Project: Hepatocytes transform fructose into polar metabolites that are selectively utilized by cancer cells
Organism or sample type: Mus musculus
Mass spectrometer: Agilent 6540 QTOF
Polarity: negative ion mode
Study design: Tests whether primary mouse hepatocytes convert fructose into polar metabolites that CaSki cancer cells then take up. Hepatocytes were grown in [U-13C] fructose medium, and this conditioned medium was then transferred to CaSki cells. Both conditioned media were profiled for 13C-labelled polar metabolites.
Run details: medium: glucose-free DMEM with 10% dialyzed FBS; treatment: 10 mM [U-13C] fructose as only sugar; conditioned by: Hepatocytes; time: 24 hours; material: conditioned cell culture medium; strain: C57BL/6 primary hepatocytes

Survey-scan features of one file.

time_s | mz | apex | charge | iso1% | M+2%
101 | 789.751 | 9.2e2 | - | - | -
101 | 250.034 | 8.7e2 | - | - | -
101 | 685.995 | 7.5e2 | - | - | -
102 | 312.918 | 2.4e3 | - | - | -
102 | 1098.662 | 1.6e3 | - | - | -
102 | 817.400 | 1.0e3 | - | - | -
102 | 1191.288 | 7.9e2 | - | - | -
102 | 860.718 | 7.6e2 | - | - | -
103 | 417.851 | 1.2e3 | - | - | -
103 | 1085.315 | 9.7e2 | - | - | -
103 | 1118.660 | 8.8e2 | - | - | -
103 | 416.849 | 7.8e2 | - | - | -
103 | 1179.108 | 7.1e2 | - | - | -
104 | 508.842 | 2.1e3 | - | - | -
104 | 185.082 | 1.9e3 | - | - | -
104 | 107.936 | 1.2e3 | - | - | -
104 | 760.755 | 1.1e3 | - | - | -
104 | 719.098 | 9.7e2 | - | - | -
104 | 265.146 | 9.2e2 | - | - | -
104 | 1001.669 | 8.1e2 | - | - | -
105 | 562.877 | 2.4e3 | - | - | -
105 | 194.871 | 1.7e3 | - | - | -
105 | 951.192 | 1.0e3 | - | - | -
105 | 1076.650 | 1.0e3 | - | - | -
105 | 746.768 | 7.8e2 | - | - | -
105 | 683.772 | 7.8e2 | - | - | -
105 | 1354.551 | 7.6e2 | - | - | -
105 | 966.686 | 6.9e2 | - | - | -
106 | 719.421 | 1.1e3 | - | - | -
106 | 852.725 | 1.1e3 | - | - | -
106 | 653.808 | 8.0e2 | - | - | -
107 | 124.972 | 1.4e3 | - | - | -
107 | 1071.970 | 1.2e3 | - | - | -
107 | 454.873 | 1.1e3 | - | - | -
107 | 1004.680 | 7.9e2 | - | - | -
108 | 348.040 | 1.9e3 | - | - | -
108 | 212.840 | 1.0e3 | - | - | -
108 | 651.812 | 8.6e2 | - | - | -
108 | 98.953 | 8.6e2 | - | - | -
109 | 326.934 | 1.6e3 | - | - | -
